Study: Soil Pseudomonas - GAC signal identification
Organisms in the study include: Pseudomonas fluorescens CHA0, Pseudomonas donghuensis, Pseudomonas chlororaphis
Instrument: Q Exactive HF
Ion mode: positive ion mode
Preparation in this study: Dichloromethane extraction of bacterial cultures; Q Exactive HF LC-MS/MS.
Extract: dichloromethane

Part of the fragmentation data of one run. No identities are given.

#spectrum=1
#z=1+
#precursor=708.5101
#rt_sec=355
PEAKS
• 495.2654 <999>
• 439.2032 <680>
• 551.3280 <593>
• 383.1399 <382>
• 607.3878 <284>
• 327.0779 <255>
• 57.0706 <165>
• 218.9037 <157>
• 59.0497 <95>
• 303.3257 <69>
• 663.4509 <60>
• 55.0284 <46>
• 68.9756 <36>
• 303.1683 <32>
• 117.9816 <31>

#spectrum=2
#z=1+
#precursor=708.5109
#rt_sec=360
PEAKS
• 495.2650 <999>
• 551.3273 <581>
• 439.2022 <561>
• 383.1401 <382>
• 607.3895 <336>
• 327.0773 <219>
• 57.0705 <148>
• 663.4509 <76>
• 219.0819 <73>
• 55.0279 <38>
• 495.3496 <29>
• 551.4251 <25>
• 495.1797 <22>
• 55.0311 <20>

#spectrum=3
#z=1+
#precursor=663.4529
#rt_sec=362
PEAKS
• 495.2650 <999>
• 439.2026 <630>
• 383.1400 <517>
• 327.0775 <413>
• 551.3274 <359>
• 57.0705 <235>
• 607.3900 <81>
• 251.0468 <37>
• 55.0278 <35>

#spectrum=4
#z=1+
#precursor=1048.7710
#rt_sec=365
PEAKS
• 495.2650 <999>
• 439.2027 <674>
• 551.3277 <467>
• 383.1405 <451>
• 607.3904 <310>
• 327.0775 <210>
• 663.4443 <57>
• 495.1806 <30>
• 551.4236 <22>
• 225.0034 <21>

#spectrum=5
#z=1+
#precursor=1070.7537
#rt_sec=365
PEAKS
• 685.4343 <999>
• 250.1775 <123>
• 81.0190 <121>
• 221.1744 <50>
• 94.0267 <48>
• 685.2966 <22>
• 178.1197 <21>

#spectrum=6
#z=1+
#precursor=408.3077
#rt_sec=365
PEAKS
• 81.0190 <999>
• 94.0267 <411>
• 250.1775 <391>
• 219.0494 <164>
• 150.0884 <133>
• 178.1201 <119>
• 108.0420 <112>
• 164.1047 <106>
• 136.0732 <106>
• 206.1515 <99>
• 192.1357 <81>
• 122.0578 <73>
• 95.0345 <49>
• 266.1727 <44>
• 303.3216 <44>
• 248.1618 <38>
• 57.0705 <38>
• 221.1746 <36>
• 126.9310 <33>
• 339.2741 <32>
• 392.0446 <31>
• 236.1607 <30>
• 92.9221 <27>
• 107.0591 <27>

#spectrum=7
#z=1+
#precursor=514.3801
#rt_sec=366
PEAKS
• 385.2293 <999>
• 441.2916 <450>
• 74.0970 <364>
• 329.1665 <152>
• 253.1349 <47>
• 57.0705 <47>
• 303.3284 <27>

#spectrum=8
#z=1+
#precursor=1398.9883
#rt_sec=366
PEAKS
• 495.2654 <999>
• 439.2028 <535>
• 607.3904 <517>
• 551.3274 <481>
• 663.4520 <393>
• 383.1406 <247>
• 327.0772 <97>
• 303.3250 <58>
• 736.5425 <40>
• 202.9691 <27>
• 536.7995 <27>
• 443.9019 <26>
• 1356.0348 <25>
• 223.1548 <25>
• 495.3367 <24>
• 1076.7607 <24>
• 262.7631 <23>
• 116.0566 <22>
• 153.1403 <21>

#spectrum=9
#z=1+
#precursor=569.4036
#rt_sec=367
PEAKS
• 569.4020 <999>
• 285.2978 <606>
• 284.2947 <350>
• 286.3011 <293>
• 303.3192 <119>
• 88.0760 <54>
• 269.8572 <40>
• 89.0876 <37>
• 90.9196 <35>
• 164.8520 <32>
• 58.9869 <28>

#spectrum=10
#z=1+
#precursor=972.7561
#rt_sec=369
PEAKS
• 495.2654 <999>
• 439.2029 <611>
• 551.3278 <575>
• 383.1403 <433>
• 607.3907 <308>
• 327.0776 <236>
• 663.4520 <66>
• 219.0514 <38>
• 251.0462 <20>

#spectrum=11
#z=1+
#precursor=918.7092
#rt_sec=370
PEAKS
• 495.2653 <999>
• 439.2027 <657>
• 551.3280 <505>
• 383.1403 <415>
• 607.3898 <257>
• 327.0780 <246>
• 663.4501 <40>
• 495.3499 <27>
• 495.1804 <25>
• 251.0454 <21>

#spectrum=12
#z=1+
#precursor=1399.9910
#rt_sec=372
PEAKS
• 495.2654 <999>
• 439.2024 <603>
• 551.3272 <566>
• 607.3902 <443>
• 663.4520 <436>
• 496.2693 <420>
• 664.4560 <371>
• 608.3928 <347>
• 552.3319 <345>
• 383.1393 <294>
• 440.2076 <290>
• 219.1783 <205>
• 327.0774 <119>
• 384.1423 <100>
• 303.3198 <65>
• 218.2125 <53>
• 135.9106 <41>

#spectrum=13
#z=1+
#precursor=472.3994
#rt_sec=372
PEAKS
• 74.0970 <999>
• 57.0705 <127>
• 109.0810 <31>
• 194.1480 <29>
• 58.9894 <26>

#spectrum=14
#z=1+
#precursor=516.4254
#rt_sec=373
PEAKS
• 74.0969 <999>
• 404.2062 <239>
• 57.0705 <220>
• 59.0497 <181>
• 291.0796 <165>
• 348.1422 <140>
• 292.0813 <120>
• 347.1390 <90>
• 403.2022 <89>
• 197.0352 <85>
• 460.2664 <48>
• 198.0390 <39>
• 303.3177 <33>
• 75.0122 <25>

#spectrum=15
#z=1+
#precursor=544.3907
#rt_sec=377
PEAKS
• 74.0969 <999>
• 57.0705 <168>
• 471.3001 <151>
• 359.1737 <137>
• 415.2372 <105>
• 225.0163 <100>
• 166.9146 <68>
• 69.9442 <65>

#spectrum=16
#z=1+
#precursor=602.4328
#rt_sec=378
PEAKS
• 74.0969 <999>
• 417.2182 <202>
• 57.0705 <137>
• 361.1547 <99>
• 473.2809 <95>
• 305.0934 <60>
• 529.3435 <47>
• 211.0522 <24>

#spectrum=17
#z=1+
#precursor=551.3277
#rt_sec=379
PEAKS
• 551.3250 <999>
• 327.0789 <469>
• 439.2016 <461>
• 495.2652 <434>
• 383.1399 <386>
• 57.0706 <251>
• 303.3177 <81>
• 74.0971 <57>
• 179.9641 <45>
• 134.8599 <41>

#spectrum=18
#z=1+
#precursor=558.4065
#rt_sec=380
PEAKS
• 74.0969 <999>
• 429.2542 <214>
• 57.0705 <110>
• 373.1921 <94>
• 317.1303 <53>
• 485.3164 <52>
• 220.1233 <22>

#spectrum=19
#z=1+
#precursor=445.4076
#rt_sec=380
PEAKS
• 74.0970 <999>
• 75.1002 <218>
• 57.0705 <107>
• 167.8423 <28>
• 58.0738 <27>
• 303.3329 <27>
• 434.3801 <23>

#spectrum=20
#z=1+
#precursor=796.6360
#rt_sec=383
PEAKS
• 347.1767 <999>
• 291.1141 <534>
• 235.0516 <391>
• 403.2390 <235>
• 57.0705 <126>
• 218.9543 <45>
• 459.3005 <33>

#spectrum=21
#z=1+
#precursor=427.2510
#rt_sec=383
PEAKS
• 229.0013 <999>
• 214.9855 <537>
• 427.2506 <501>
• 213.0062 <335>
• 247.0115 <284>
• 232.9960 <274>
• 265.0739 <221>
• 281.0689 <213>
• 197.0114 <212>
• 198.9906 <199>
• 297.0637 <157>
• 279.0896 <110>
• 248.9913 <97>
• 230.9806 <81>
• 295.0837 <73>
• 81.0702 <59>
• 217.0011 <56>
• 231.0165 <50>
• 315.0738 <47>
• 347.1517 <37>
• 299.0801 <35>
• 303.3166 <25>
• 210.9906 <24>

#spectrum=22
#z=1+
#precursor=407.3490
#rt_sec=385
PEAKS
• 407.3492 <999>
• 83.0109 <146>
• 219.2682 <107>
• 347.3297 <50>
• 267.9703 <28>

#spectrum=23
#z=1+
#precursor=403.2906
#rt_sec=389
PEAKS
• 74.0970 <999>
• 235.0516 <118>
• 183.1622 <104>
• 256.1219 <70>
• 57.0707 <70>
• 342.7115 <56>
• 63.0329 <51>

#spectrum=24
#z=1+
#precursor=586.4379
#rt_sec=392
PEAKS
• 74.0969 <999>
• 401.2237 <327>
• 457.2859 <231>
• 345.1609 <170>
• 57.0705 <159>
• 289.0979 <65>
• 513.3479 <59>
• 223.8595 <31>

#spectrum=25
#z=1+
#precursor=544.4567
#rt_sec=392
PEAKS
• 74.0970 <999>
• 59.0498 <547>
• 57.0705 <128>
• 370.3331 <78>
• 58.0657 <78>
• 219.2794 <72>
• 282.3160 <67>
• 448.2238 <65>
• 113.0593 <60>
• 443.2632 <58>
• 72.0957 <53>
• 272.3127 <49>
• 52.0485 <47>
• 188.1240 <44>

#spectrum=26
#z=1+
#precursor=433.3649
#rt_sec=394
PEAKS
• 433.3635 <999>
• 219.0880 <329>
• 83.0111 <117>
• 373.3405 <72>
• 167.9692 <69>
• 71.0859 <65>
• 151.1586 <55>
• 53.0248 <47>

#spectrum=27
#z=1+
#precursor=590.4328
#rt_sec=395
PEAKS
• 74.0969 <999>
• 363.1707 <167>
• 307.1089 <115>
• 57.0705 <101>
• 419.2336 <79>
• 251.0465 <53>
• 475.2976 <20>

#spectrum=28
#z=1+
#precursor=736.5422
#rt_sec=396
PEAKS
• 74.0969 <999>
• 57.0705 <154>
• 495.2650 <120>
• 551.3280 <59>
• 439.2021 <52>
• 383.1373 <45>
• 607.3864 <44>

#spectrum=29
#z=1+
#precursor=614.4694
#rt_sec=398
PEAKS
• 74.0969 <999>
• 485.3173 <434>
• 429.2544 <289>
• 373.1921 <177>
• 57.0705 <158>
• 541.3791 <146>
• 317.1292 <52>

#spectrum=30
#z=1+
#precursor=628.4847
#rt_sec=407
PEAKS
• 74.0970 <999>
• 499.3329 <593>
• 443.2684 <306>
• 57.0705 <186>
• 387.2066 <180>
• 555.3950 <179>
• 71.9486 <61>
• 338.1091 <58>
• 554.6489 <52>
• 446.0801 <52>
• 222.8830 <52>
• 594.2699 <52>
